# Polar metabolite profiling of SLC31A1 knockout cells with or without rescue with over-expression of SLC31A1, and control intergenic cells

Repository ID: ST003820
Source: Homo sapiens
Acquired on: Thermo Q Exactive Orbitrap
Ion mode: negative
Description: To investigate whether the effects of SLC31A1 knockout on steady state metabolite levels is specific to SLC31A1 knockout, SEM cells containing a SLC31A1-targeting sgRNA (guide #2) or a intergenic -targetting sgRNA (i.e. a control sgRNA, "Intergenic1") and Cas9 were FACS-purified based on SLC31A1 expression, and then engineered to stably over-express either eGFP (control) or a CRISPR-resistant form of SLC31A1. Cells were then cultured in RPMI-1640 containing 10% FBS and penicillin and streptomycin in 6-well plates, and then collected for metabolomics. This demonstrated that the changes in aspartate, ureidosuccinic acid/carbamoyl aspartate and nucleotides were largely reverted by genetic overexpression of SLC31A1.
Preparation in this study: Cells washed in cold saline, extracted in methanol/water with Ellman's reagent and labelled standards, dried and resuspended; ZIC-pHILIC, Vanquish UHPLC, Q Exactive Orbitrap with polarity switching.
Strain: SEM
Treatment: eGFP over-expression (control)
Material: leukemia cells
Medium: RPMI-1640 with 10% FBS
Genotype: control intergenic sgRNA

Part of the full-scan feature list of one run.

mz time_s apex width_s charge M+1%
106.041 14 2.0e7 6 1 5
107.036 14 7.2e6 6 - -
132.057 14 6.5e6 6 1 7
148.052 14 5.9e6 6 1 7
145.052 14 5.7e6 6 1 7
131.036 14 5.5e6 6 1 6
134.036 14 5.3e6 6 1 7
106.041 55 2.9e7 15 - -
107.036 55 1.2e7 6 - -
132.057 55 9.5e6 10 1 7
145.052 55 9.2e6 6 - -
131.036 55 8.2e6 6 - -
148.052 55 7.7e6 6 - -
171.068 55 7.4e6 6 - -
157.052 55 6.4e6 10 1 8
121.052 55 6.3e6 6 - -
134.036 55 6.2e6 10 1 8
130.041 55 6.2e6 10 1 7
118.041 55 6.0e6 6 - -
122.036 55 5.9e6 10 - -
175.063 55 5.2e6 6 - -
145.052 77 5.0e6 10 1 6
94.981 90 8.0e6 37 - -
107.036 93 1.2e7 14 - -
121.052 93 5.0e6 16 - -
171.068 98 7.7e6 16 - -
157.052 98 6.4e6 16 - -
339.200 100 3.4e7 13 1 19
885.551 100 1.1e7 17 - -
145.052 100 6.8e6 16 - -
131.036 100 5.7e6 16 - -
325.185 103 1.5e8 14 1 20
886.555 103 5.2e6 17 1 60
374.246 104 1.0e7 15 1 19
820.573 104 6.3e6 29 1 64
788.547 104 5.9e6 21 1 42
311.169 106 2.7e8 14 1 18
297.153 106 1.8e8 12 1 17
298.943 106 4.6e7 9 1 5
735.174 106 1.3e7 9 1 38
283.265 106 1.2e7 16 1 18
749.189 106 6.9e6 9 1 46
255.233 107 2.1e7 14 1 17
847.001 107 4.0e7 13 1 40
228.014 107 1.4e7 12 - -
364.986 107 1.3e7 13 1 15
721.158 107 8.6e6 9 1 34
379.007 109 6.6e8 13 - -
333.014 109 1.0e8 13 - -
350.976 109 6.3e7 13 1 16
306.986 109 5.6e7 12 1 13
227.021 109 2.8e7 13 - -
381.012 109 9.7e6 13 - -
349.009 109 6.8e6 13 1 19
335.009 109 6.4e6 12 1 24
153.997 109 2.0e8 14 1 7
335.017 109 1.3e7 12 1 14
276.988 109 6.0e6 10 - -
180.012 109 4.9e6 11 - -
226.018 111 2.9e8 12 - -
422.997 111 2.7e8 13 1 17
380.010 111 1.1e8 13 - -
242.013 111 5.4e7 13 1 10
334.017 111 1.6e7 12 - -
265.029 111 1.3e7 12 1 14
332.006 111 1.1e7 14 - -
347.035 111 8.4e6 12 - -
169.992 111 8.3e6 14 - -
152.989 111 7.2e6 16 1 14
352.971 111 5.5e6 12 1 15
308.982 111 5.3e6 13 1 18
381.002 112 5.5e7 13 1 17
293.176 112 5.0e6 10 - -
106.041 114 5.5e7 11 - -
107.036 114 2.0e7 6 - -
145.052 114 1.7e7 6 - -
109.041 114 1.6e7 9 - -
131.036 114 1.6e7 6 - -
148.052 114 1.4e7 6 - -
157.052 114 1.2e7 9 - -
394.966 114 1.2e7 4 1 15
171.068 114 1.1e7 11 - -
118.041 114 1.1e7 6 - -
134.036 114 1.1e7 6 - -
121.052 114 1.0e7 6 - -
130.041 114 1.0e7 11 - -
122.036 114 1.0e7 6 - -
175.063 114 9.8e6 6 - -
163.063 114 8.7e6 6 - -
257.982 114 8.5e6 3 1 12
91.030 114 7.5e6 11 - -
83.025 114 7.4e6 116 - -
133.052 114 7.0e6 6 - -
162.067 114 5.6e6 6 - -
186.079 114 5.4e6 6 - -
198.079 114 5.4e6 6 - -
187.063 114 5.4e6 6 - -
119.025 114 5.3e6 6 - -
124.052 114 5.2e6 6 - -
189.078 114 5.2e6 9 - -
172.063 114 5.1e6 6 - -
161.047 114 5.1e6 6 - -
547.964 115 7.8e7 4 1 24
258.008 115 7.5e6 8 1 9
157.123 120 2.0e7 10 1 10
165.041 120 7.3e6 10 - -
171.139 120 6.3e6 13 - -
192.049 123 4.2e7 8 1 11
279.045 123 1.7e7 5 1 12
333.092 123 1.5e7 6 1 16
143.108 123 1.4e7 8 1 9
289.102 123 1.0e7 6 1 14
242.177 126 6.3e6 6 1 13
129.092 128 1.1e7 6 - -
115.077 130 5.4e6 21 - -
106.041 131 4.0e7 6 1 5
132.057 131 1.9e7 10 1 6
107.036 131 1.7e7 8 - -
171.068 131 1.4e7 10 1 8
145.052 131 1.3e7 8 1 9
131.036 131 1.2e7 10 1 7
157.052 131 1.1e7 10 1 8
148.052 131 1.1e7 8 1 6
159.068 131 1.0e7 8 - -
118.041 131 9.2e6 6 - -
130.041 131 9.0e6 10 - -
121.052 131 8.6e6 8 - -
175.063 131 7.7e6 8 - -
120.057 131 7.4e6 10 - -
133.052 131 7.1e6 10 - -
136.052 131 6.8e6 6 - -
198.079 131 6.8e6 10 - -
147.068 131 6.6e6 8 - -
189.078 131 6.1e6 6 - -
187.063 131 5.8e6 6 - -
162.067 131 5.6e6 8 - -
186.079 131 5.4e6 10 - -
184.063 131 5.1e6 6 - -
160.052 131 5.0e6 8 - -
153.023 136 4.1e7 13 1 4
155.986 146 1.6e7 16 1 6
161.036 146 9.7e6 14 1 11
94.981 146 9.4e6 37 - -
106.041 155 3.9e7 6 1 5
107.036 155 1.4e7 6 - -
145.052 155 1.4e7 6 - -
131.036 155 1.2e7 6 - -
132.057 155 1.1e7 6 - -
109.041 155 1.1e7 6 1 6
171.068 155 8.1e6 6 - -
157.052 155 7.9e6 6 - -
148.052 155 7.8e6 6 - -
134.036 155 7.3e6 6 - -
130.041 155 7.3e6 6 - -
122.036 155 6.8e6 6 - -
121.052 155 6.7e6 6 - -
118.041 155 6.6e6 6 - -
163.063 155 6.3e6 6 - -
172.958 155 5.9e6 6 - -
136.052 155 5.7e6 6 - -
133.052 155 5.6e6 6 - -
120.057 155 5.3e6 6 - -
175.063 155 5.2e6 6 - -
159.068 155 5.2e6 6 - -
178.992 157 1.7e8 78 1 8
148.994 157 9.2e7 83 - -
193.008 157 7.7e7 85 1 9
138.020 157 1.2e7 14 1 7
94.981 157 1.2e7 19 - -
147.020 157 6.3e6 78 - -
170.001 171 1.7e7 16 1 7
446.972 178 3.5e7 19 1 18
222.982 189 8.8e7 9 1 8
106.041 189 5.6e7 6 1 5
120.999 189 3.2e7 48 - -
150.002 189 2.4e7 30 - -
132.057 189 2.1e7 6 - -
171.068 189 2.0e7 6 1 9
145.052 189 1.9e7 6 - -
157.052 189 1.8e7 6 - -
122.007 189 1.6e7 42 - -
131.036 189 1.6e7 6 - -
107.036 189 1.6e7 6 - -
118.041 189 1.4e7 6 - -
130.041 189 1.4e7 6 - -
159.068 189 1.2e7 6 - -
120.057 189 1.1e7 6 - -
148.052 189 1.1e7 6 - -
175.063 189 1.0e7 6 - -
121.052 189 1.0e7 6 - -
198.079 189 9.3e6 6 - -
147.068 189 8.4e6 6 - -
134.036 189 8.3e6 6 - -
184.063 189 8.1e6 6 - -
163.063 189 8.0e6 6 - -
133.052 189 8.0e6 6 - -
186.079 189 7.9e6 6 - -
172.063 189 7.6e6 6 - -
189.078 189 7.5e6 6 - -
210.079 189 7.5e6 6 - -
